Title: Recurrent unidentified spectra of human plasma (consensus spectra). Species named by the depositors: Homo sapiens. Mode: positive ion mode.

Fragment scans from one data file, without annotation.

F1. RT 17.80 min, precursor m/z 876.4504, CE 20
1) 876.450/1.000
2) 809.880/0.056
3) 809.379/0.157
4) 808.877/0.167
5) 787.438/0.023
6) 732.341/0.064
7) 731.840/0.079
8) 631.863/0.024
9) 583.838/0.024
10) 583.336/0.041
11) 578.277/0.026
12) 577.775/0.083
13) 577.273/0.142
14) 528.742/0.022
15) 528.240/0.066
16) 527.739/0.116
17) 506.299/0.047
18) 464.212/0.043
19) 421.699/0.031
20) 400.196/0.030
21) 264.140/0.068
22) 263.137/0.532
23) 86.094/0.052
24) 70.062/0.107

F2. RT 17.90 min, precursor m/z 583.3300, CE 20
1) 583.330/1.000

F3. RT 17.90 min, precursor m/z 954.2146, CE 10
1) 954.216/1.000
2) 882.695/0.047
3) 882.442/0.159
4) 882.192/0.370
5) 881.941/0.536
6) 881.691/0.559
7) 881.440/0.294
8) 274.089/0.030

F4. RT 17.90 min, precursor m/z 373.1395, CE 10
1) 373.139/1.000
2) 367.866/0.010
3) 349.855/0.041
4) 332.056/0.008
5) 331.845/0.016
6) 327.201/0.008

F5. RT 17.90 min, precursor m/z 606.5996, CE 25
1) 505.266/0.046
2) 295.129/0.160
3) 249.123/0.181
4) 222.132/0.112
5) 221.128/1.000
6) 187.071/0.082
7) 148.060/0.239
8) 130.050/0.061
9) 120.081/0.311
10) 102.055/0.058
11) 84.044/0.045
12) 74.060/0.083

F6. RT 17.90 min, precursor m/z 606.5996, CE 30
1) 295.129/0.136
2) 249.123/0.122
3) 222.132/0.111
4) 221.128/1.000
5) 211.144/0.051
6) 187.071/0.118
7) 184.072/0.071
8) 183.149/0.052
9) 177.102/0.061
10) 176.107/0.047
11) 148.060/0.227
12) 130.050/0.079
13) 120.081/0.490
14) 102.055/0.084
15) 101.071/0.074
16) 86.096/0.040
17) 84.044/0.091
18) 74.060/0.108
19) 70.065/0.060

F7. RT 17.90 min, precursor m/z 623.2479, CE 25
1) 623.247/0.568
2) 605.237/0.061
3) 578.226/0.164
4) 488.179/0.057
5) 433.137/0.114
6) 389.147/0.073
7) 326.120/0.047
8) 325.115/0.536
9) 324.108/0.908
10) 323.135/0.297
11) 323.100/1.000
12) 322.128/0.056
13) 321.121/0.180
14) 307.105/0.069
15) 299.100/0.195
16) 279.110/0.115

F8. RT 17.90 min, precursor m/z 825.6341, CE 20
1) 825.635/1.000
2) 823.032/0.030
3) 822.831/0.041
4) 822.632/0.068
5) 822.432/0.094
6) 785.809/0.016
7) 785.612/0.046
8) 785.409/0.019
9) 201.085/0.058
10) 173.090/0.035
11) 86.094/0.015

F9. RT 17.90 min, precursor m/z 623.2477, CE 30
1) 623.247/0.108
2) 578.226/0.097
3) 433.137/0.067
4) 389.147/0.043
5) 326.121/0.041
6) 325.115/0.337
7) 324.108/1.000
8) 323.135/0.189
9) 323.100/0.491
10) 322.128/0.043
11) 321.121/0.141
12) 307.105/0.111
13) 299.100/0.160
14) 298.092/0.040
15) 279.110/0.113
16) 278.138/0.041

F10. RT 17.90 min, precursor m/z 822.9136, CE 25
1) 822.916/0.624
2) 578.277/0.094
3) 577.776/0.302
4) 577.274/0.495
5) 528.744/0.050
6) 528.242/0.174
7) 527.740/0.297
8) 480.209/0.097
9) 421.701/0.076
10) 310.140/0.053
11) 264.142/0.124
12) 263.139/1.000
13) 110.071/0.165
14) 72.080/0.144
15) 70.065/0.366

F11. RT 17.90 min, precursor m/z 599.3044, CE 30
1) 599.303/1.000
2) 555.268/0.013
3) 379.163/0.010
4) 335.137/0.011
5) 321.121/0.010
6) 277.095/0.027
7) 251.079/0.010
8) 233.068/0.029
9) 86.095/0.007
10) 70.063/0.008

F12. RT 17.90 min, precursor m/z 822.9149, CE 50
1) 310.138/0.074
2) 263.138/0.099
3) 246.089/0.063
4) 213.086/0.050
5) 209.102/0.044
6) 171.075/0.048
7) 155.080/0.048
8) 120.079/0.055
9) 112.085/0.042
10) 110.070/0.586
11) 104.051/0.081
12) 86.095/0.106
13) 86.059/0.092
14) 72.079/0.112
15) 71.067/0.042
16) 70.063/1.000
